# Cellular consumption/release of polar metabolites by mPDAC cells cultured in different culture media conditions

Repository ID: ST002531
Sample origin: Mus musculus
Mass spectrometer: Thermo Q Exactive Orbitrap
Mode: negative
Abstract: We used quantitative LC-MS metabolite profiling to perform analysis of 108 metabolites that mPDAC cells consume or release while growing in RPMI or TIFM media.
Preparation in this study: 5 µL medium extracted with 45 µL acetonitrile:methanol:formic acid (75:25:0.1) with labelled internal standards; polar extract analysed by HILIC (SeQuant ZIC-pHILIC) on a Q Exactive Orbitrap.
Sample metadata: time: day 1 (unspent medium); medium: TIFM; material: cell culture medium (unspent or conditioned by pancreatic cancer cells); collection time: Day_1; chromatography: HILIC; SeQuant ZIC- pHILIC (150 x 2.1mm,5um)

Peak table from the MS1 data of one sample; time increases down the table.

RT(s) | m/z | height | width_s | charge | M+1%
577 | 195.082 | 4.3e4 | 12 | - | -
577 | 294.405 | 2.9e4 | 6 | - | -
577 | 143.109 | 2.7e4 | 18 | - | -
577 | 464.198 | 2.6e4 | 7 | - | -
577 | 256.745 | 2.4e4 | 15 | - | -
577 | 469.730 | 2.2e4 | 8 | - | -
577 | 159.473 | 2.2e4 | 6 | - | -
577 | 340.793 | 2.0e4 | 8 | - | -
578 | 170.059 | 2.6e5 | 12 | - | -
578 | 553.718 | 4.8e4 | 7 | - | -
578 | 211.075 | 3.7e4 | 20 | - | -
578 | 104.004 | 3.7e4 | 27 | - | -
578 | 159.539 | 3.6e4 | 14 | - | -
578 | 159.068 | 3.3e4 | 31 | - | -
578 | 464.183 | 3.3e4 | 7 | - | -
578 | 90.019 | 3.0e4 | 33 | - | -
578 | 224.234 | 2.8e4 | 6 | - | -
578 | 638.235 | 2.6e4 | 7 | - | -
578 | 436.947 | 2.5e4 | 21 | - | -
578 | 594.250 | 2.5e4 | 7 | - | -
578 | 115.978 | 2.4e4 | 8 | - | -
578 | 137.987 | 2.0e4 | 12 | - | -
579 | 87.009 | 1.7e5 | 28 | - | -
579 | 268.106 | 1.5e5 | 11 | - | -
579 | 463.097 | 1.4e5 | 16 | - | -
579 | 141.992 | 1.2e5 | 14 | - | -
579 | 136.053 | 6.2e4 | 28 | - | -
579 | 179.049 | 4.9e4 | 12 | - | -
579 | 215.052 | 4.7e4 | 14 | - | -
579 | 250.852 | 3.0e4 | 28 | - | -
579 | 85.200 | 2.9e4 | 11 | - | -
579 | 116.073 | 2.7e4 | 25 | - | -
579 | 370.117 | 2.6e4 | 11 | - | -
579 | 272.089 | 2.5e4 | 7 | - | -
579 | 203.019 | 2.0e4 | 7 | - | -
581 | 360.014 | 7.9e4 | 9 | - | -
581 | 445.086 | 7.6e4 | 11 | - | -
581 | 423.946 | 7.2e4 | 6 | - | -
581 | 374.132 | 6.1e4 | 19 | - | -
581 | 212.067 | 5.7e4 | 13 | - | -
581 | 83.015 | 5.1e4 | 15 | - | -
581 | 224.067 | 4.3e4 | 9 | - | -
581 | 174.956 | 4.2e4 | 13 | - | -
581 | 552.196 | 3.5e4 | 13 | - | -
581 | 275.121 | 3.3e4 | 14 | - | -
581 | 350.359 | 3.1e4 | 18 | - | -
581 | 77.970 | 2.5e4 | 18 | - | -
581 | 160.028 | 2.0e4 | 7 | - | -
582 | 85.030 | 2.2e5 | 29 | - | -
582 | 215.045 | 1.8e5 | 15 | - | -
582 | 123.049 | 1.8e5 | 21 | - | -
582 | 194.047 | 1.2e5 | 13 | - | -
582 | 222.064 | 1.1e5 | 20 | - | -
582 | 95.015 | 1.1e5 | 26 | - | -
582 | 553.192 | 1.1e5 | 16 | - | -
582 | 96.986 | 1.0e5 | 13 | - | -
582 | 546.176 | 9.8e4 | 13 | - | -
582 | 258.984 | 8.6e4 | 15 | - | -
582 | 239.025 | 6.8e4 | 14 | - | -
582 | 96.974 | 6.1e4 | 8 | - | -
582 | 201.040 | 6.0e4 | 12 | - | -
582 | 332.110 | 5.6e4 | 14 | - | -
582 | 462.100 | 5.2e4 | 16 | - | -
582 | 184.063 | 4.8e4 | 21 | - | -
582 | 381.104 | 4.3e4 | 6 | - | -
582 | 385.119 | 2.6e4 | 11 | - | -
582 | 395.755 | 2.2e4 | 13 | - | -
582 | 201.636 | 2.2e4 | 14 | - | -
582 | 177.042 | 2.1e4 | 14 | - | -
583 | 105.039 | 1.8e5 | 25 | - | -
583 | 149.056 | 1.2e5 | 25 | - | -
583 | 141.018 | 1.1e5 | 11 | - | -
583 | 74.024 | 1.1e5 | 14 | - | -
583 | 356.092 | 9.3e4 | 12 | - | -
583 | 159.483 | 6.7e4 | 9 | - | -
583 | 417.191 | 5.5e4 | 13 | - | -
583 | 209.936 | 5.5e4 | 9 | - | -
583 | 140.073 | 4.6e4 | 37 | - | -
583 | 367.030 | 3.9e4 | 11 | - | -
583 | 153.018 | 3.8e4 | 16 | - | -
583 | 159.425 | 3.5e4 | 8 | - | -
583 | 189.079 | 3.5e4 | 26 | - | -
583 | 87.046 | 2.8e4 | 20 | - | -
583 | 100.032 | 2.6e4 | 9 | - | -
583 | 245.030 | 2.6e4 | 6 | - | -
583 | 88.769 | 2.3e4 | 6 | - | -
584 | 248.074 | 1.1e5 | 31 | - | -
584 | 204.058 | 8.8e4 | 24 | - | -
584 | 125.025 | 7.7e4 | 26 | - | -
584 | 194.908 | 6.8e4 | 15 | - | -
584 | 141.006 | 3.9e4 | 11 | - | -
584 | 526.123 | 3.6e4 | 7 | - | -
584 | 256.238 | 3.4e4 | 34 | - | -
584 | 142.997 | 2.7e4 | 18 | - | -
584 | 210.101 | 2.7e4 | 7 | - | -
584 | 137.037 | 2.0e4 | 15 | - | -
585 | 331.148 | 2.1e5 | 9 | - | -
585 | 127.052 | 1.7e5 | 6 | - | -
585 | 288.078 | 1.1e5 | 11 | - | -
585 | 319.030 | 9.6e4 | 8 | - | -
585 | 277.061 | 4.6e4 | 6 | - | -
585 | 242.106 | 3.2e4 | 12 | - | -
585 | 278.984 | 2.8e4 | 12 | - | -
585 | 92.471 | 2.3e4 | 5 | - | -
585 | 99.971 | 2.2e4 | 8 | - | -
585 | 115.603 | 2.2e4 | 22 | - | -
585 | 80.141 | 2.0e4 | 28 | - | -
585 | 78.090 | 2.0e4 | 20 | - | -
587 | 382.051 | 5.2e4 | 7 | - | -
587 | 662.391 | 3.6e4 | 38 | - | -
587 | 157.052 | 3.4e4 | 22 | - | -
587 | 85.182 | 2.6e4 | 9 | - | -
587 | 146.047 | 2.5e4 | 12 | - | -
587 | 99.009 | 2.3e4 | 9 | - | -
588 | 292.061 | 1.4e5 | 8 | - | -
588 | 132.069 | 1.1e5 | 14 | - | -
588 | 264.074 | 6.8e4 | 22 | - | -
588 | 336.165 | 5.7e4 | 12 | - | -
588 | 667.993 | 4.0e4 | 15 | - | -
588 | 166.064 | 3.8e4 | 15 | - | -
588 | 228.053 | 3.7e4 | 8 | - | -
588 | 172.062 | 3.0e4 | 8 | - | -
588 | 145.078 | 2.9e4 | 8 | - | -
588 | 116.036 | 2.6e4 | 21 | - | -
588 | 85.251 | 2.6e4 | 35 | - | -
588 | 81.046 | 2.0e4 | 16 | - | -
589 | 167.045 | 9.4e4 | 14 | - | -
589 | 75.009 | 6.0e4 | 26 | - | -
589 | 128.011 | 5.4e4 | 9 | - | -
589 | 492.123 | 4.8e4 | 6 | - | -
589 | 175.063 | 3.9e4 | 27 | - | -
589 | 586.769 | 2.8e4 | 9 | - | -
589 | 506.355 | 2.5e4 | 39 | - | -
589 | 97.989 | 2.3e4 | 7 | - | -
589 | 85.186 | 2.2e4 | 7 | - | -
589 | 72.690 | 2.0e4 | 13 | - | -
589 | 115.959 | 2.0e4 | 7 | - | -
589 | 98.799 | 2.0e4 | 12 | - | -
590 | 149.076 | 1.7e5 | 13 | - | -
590 | 123.903 | 1.2e5 | 34 | - | -
590 | 151.077 | 4.8e4 | 11 | - | -
590 | 244.967 | 4.4e4 | 18 | - | -
590 | 408.048 | 3.6e4 | 16 | - | -
590 | 486.026 | 3.5e4 | 8 | - | -
590 | 273.002 | 3.4e4 | 21 | - | -
590 | 128.692 | 2.8e4 | 18 | - | -
590 | 142.524 | 2.7e4 | 5 | - | -
590 | 90.031 | 2.4e4 | 26 | - | -
591 | 275.095 | 1.4e5 | 11 | - | -
591 | 146.060 | 1.2e5 | 13 | - | -
591 | 108.013 | 1.0e5 | 13 | - | -
591 | 124.000 | 9.9e4 | 9 | - | -
591 | 313.096 | 7.9e4 | 18 | - | -
591 | 637.920 | 7.0e4 | 15 | - | -
591 | 286.062 | 6.0e4 | 8 | - | -
591 | 137.992 | 3.0e4 | 15 | - | -
591 | 229.046 | 2.9e4 | 9 | - | -
591 | 212.053 | 2.9e4 | 14 | - | -
591 | 320.556 | 2.8e4 | 18 | - | -
591 | 130.846 | 2.1e4 | 11 | - | -
592 | 127.062 | 1.0e5 | 21 | - | -
592 | 138.971 | 9.8e4 | 122 | - | -
592 | 178.074 | 8.6e4 | 29 | - | -
592 | 192.020 | 7.5e4 | 13 | - | -
592 | 521.037 | 7.2e4 | 15 | - | -
592 | 94.972 | 4.1e4 | 31 | - | -
592 | 109.042 | 4.0e4 | 13 | - | -
592 | 374.040 | 3.4e4 | 12 | - | -
592 | 92.471 | 3.1e4 | 45 | - | -
592 | 87.592 | 2.0e4 | 14 | - | -
592 | 155.718 | 1.9e4 | 24 | - | -
594 | 124.014 | 2.1e5 | 21 | - | -
594 | 683.181 | 1.5e5 | 14 | - | -
594 | 123.997 | 9.2e4 | 12 | - | -
594 | 124.018 | 8.0e4 | 12 | - | -
594 | 201.073 | 5.2e4 | 12 | - | -
594 | 119.018 | 5.2e4 | 13 | - | -
594 | 152.084 | 3.9e4 | 15 | - | -
594 | 396.022 | 3.8e4 | 17 | - | -
594 | 865.197 | 3.5e4 | 14 | - | -
594 | 74.208 | 2.9e4 | 8 | - | -
594 | 98.776 | 2.7e4 | 9 | - | -
594 | 360.118 | 2.5e4 | 25 | - | -
594 | 99.418 | 2.1e4 | 8 | - | -
594 | 115.927 | 2.0e4 | 9 | - | -
594 | 108.137 | 2.0e4 | 19 | - | -
595 | 124.023 | 9.2e4 | 15 | - | -
595 | 273.082 | 8.9e4 | 9 | - | -
595 | 423.946 | 7.1e4 | 9 | - | -
595 | 88.005 | 4.4e4 | 38 | - | -
595 | 294.399 | 3.3e4 | 13 | - | -
595 | 278.099 | 2.5e4 | 13 | - | -
595 | 205.874 | 2.4e4 | 14 | - | -
595 | 85.006 | 2.3e4 | 8 | - | -
595 | 195.053 | 2.1e4 | 12 | - | -
596 | 128.011 | 1.3e5 | 14 | - | -
596 | 115.004 | 8.7e4 | 12 | - | -
596 | 752.093 | 6.8e4 | 12 | - | -
596 | 877.109 | 6.0e4 | 9 | - | -
596 | 94.972 | 5.7e4 | 24 | - | -
